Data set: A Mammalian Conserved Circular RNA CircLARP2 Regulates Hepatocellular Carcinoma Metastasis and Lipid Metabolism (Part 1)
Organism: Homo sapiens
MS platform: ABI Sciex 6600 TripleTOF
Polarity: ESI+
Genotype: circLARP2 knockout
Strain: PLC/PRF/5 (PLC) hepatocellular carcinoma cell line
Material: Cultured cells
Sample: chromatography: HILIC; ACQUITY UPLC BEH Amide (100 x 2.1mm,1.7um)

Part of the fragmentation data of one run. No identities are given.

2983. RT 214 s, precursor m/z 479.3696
M/Z	Int. %
57.066	100
93.068	100
137.041	100

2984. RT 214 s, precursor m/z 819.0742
M/Z	Int. %
336.055	13
340.050	13
391.052	13
391.069	13
393.033	25
393.045	13
442.050	13
444.062	66
446.024	25
446.054	63
446.089	38
448.047	38
448.065	25
495.037	13
495.078	13
497.028	51
497.053	77
497.097	25
497.492	13
498.053	13
499.035	73
499.060	100
501.046	51
523.573	13
534.371	13
552.039	13
712.061	38
738.597	25

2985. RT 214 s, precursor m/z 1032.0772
M/Z	Int. %
710.112	50
711.071	100
712.053	50
712.094	50
713.070	50
798.413	50

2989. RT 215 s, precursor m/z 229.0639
M/Z	Int. %
93.056	50
116.018	100
126.034	50
132.076	50
138.037	100
153.990	50

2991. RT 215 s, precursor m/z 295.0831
M/Z	Int. %
99.026	3
137.046	100
138.032	3
138.048	3
138.068	3
295.083	3

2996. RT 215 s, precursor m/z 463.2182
M/Z	Int. %
244.101	100
338.238	50
378.137	100
379.156	100
379.176	100

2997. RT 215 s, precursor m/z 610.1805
M/Z	Int. %
221.087	67
281.048	67
340.052	67
341.051	33
355.044	33
355.078	100
415.032	33
503.052	33

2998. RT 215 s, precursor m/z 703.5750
M/Z	Int. %
184.074	100

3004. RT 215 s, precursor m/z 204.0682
M/Z	Int. %
56.047	100

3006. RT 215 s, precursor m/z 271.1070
M/Z	Int. %
79.054	8
87.032	8
103.049	31
103.060	8
107.048	8
123.053	16
131.046	16
137.043	100
138.046	39
138.058	8
139.050	39
139.062	16
150.095	8
184.097	8
225.161	8

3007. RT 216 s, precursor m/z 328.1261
M/Z	Int. %
69.031	20
168.089	20
196.078	100
238.098	20
255.087	20

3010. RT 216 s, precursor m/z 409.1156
M/Z	Int. %
137.044	100
138.041	7
141.034	7
277.057	7

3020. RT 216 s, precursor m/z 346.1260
M/Z	Int. %
86.092	8
91.049	8
91.062	16
119.044	8
121.061	8
123.039	16
133.094	8
136.074	100
137.051	8
137.061	16
157.032	8
165.053	23
182.074	16
203.044	8
209.093	8
230.045	8
300.115	8

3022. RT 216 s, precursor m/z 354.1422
M/Z	Int. %
69.067	25
116.029	25
124.084	25
130.065	100
134.052	25
148.069	25
150.047	75
150.055	50
152.068	75
159.094	50
162.050	50
163.078	50
176.061	25
181.093	50
207.076	50
219.066	50
225.074	50
225.091	75
247.133	25
249.097	25
263.105	25
263.124	25
267.100	25
275.112	50
280.135	50
281.130	50
293.114	75
293.123	75

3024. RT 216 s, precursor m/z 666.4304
M/Z	Int. %
184.066	66
666.431	100

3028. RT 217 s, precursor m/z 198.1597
M/Z	Int. %
72.035	25
74.926	50
74.932	100
85.078	50
114.094	50

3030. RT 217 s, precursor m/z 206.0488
M/Z	Int. %
74.019	100
85.047	100
85.999	100
86.007	100
100.020	100
100.078	100
103.039	100
132.042	100
160.074	100

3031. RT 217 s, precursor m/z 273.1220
M/Z	Int. %
96.916	25
103.053	25
137.044	100
228.105	25

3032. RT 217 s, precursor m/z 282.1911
M/Z	Int. %
195.104	50
195.119	100

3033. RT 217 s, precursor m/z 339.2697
M/Z	Int. %
67.050	20
71.034	20
81.062	20
83.054	20
83.083	20
91.054	20
100.023	100
101.020	40
120.080	20
130.046	20
137.034	20
137.044	20
141.061	20
166.076	20
177.035	20
179.040	40
181.036	20
192.097	20
203.034	20
203.048	20
262.101	20

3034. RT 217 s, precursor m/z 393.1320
M/Z	Int. %
88.056	20
100.019	60
177.031	20
179.043	40
203.048	100
230.160	20
232.042	20
393.133	20

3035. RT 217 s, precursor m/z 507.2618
M/Z	Int. %
153.102	67
201.098	67
229.102	100
251.121	33
279.127	33
279.159	33
376.179	33

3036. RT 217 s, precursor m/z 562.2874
M/Z	Int. %
86.091	21
183.109	11
187.108	11
189.126	11
270.787	11
287.144	21
346.166	11
356.162	100
455.220	11
455.259	32

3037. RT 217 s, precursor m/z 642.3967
M/Z	Int. %
446.044	50
473.543	50
499.063	50
500.049	50
525.561	100

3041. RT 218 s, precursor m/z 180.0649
M/Z	Int. %
45.030	4
77.038	100
93.048	4
93.061	4
105.035	92
106.070	4
108.079	16
151.064	4

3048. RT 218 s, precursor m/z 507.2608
M/Z	Int. %
70.063	33
201.102	100
229.085	33
229.106	100
279.169	67
376.147	33

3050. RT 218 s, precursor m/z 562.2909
M/Z	Int. %
86.095	40
287.149	20
356.167	100
374.179	20
455.244	20

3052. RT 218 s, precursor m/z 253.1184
M/Z	Int. %
120.077	50
223.935	100
224.219	50
224.238	50
225.847	50
226.026	50
226.853	50
227.151	50
227.906	50

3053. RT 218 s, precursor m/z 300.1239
M/Z	Int. %
136.059	100
168.081	100
199.073	100

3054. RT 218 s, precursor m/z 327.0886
M/Z	Int. %
89.055	100
100.047	100
153.066	100
228.095	100
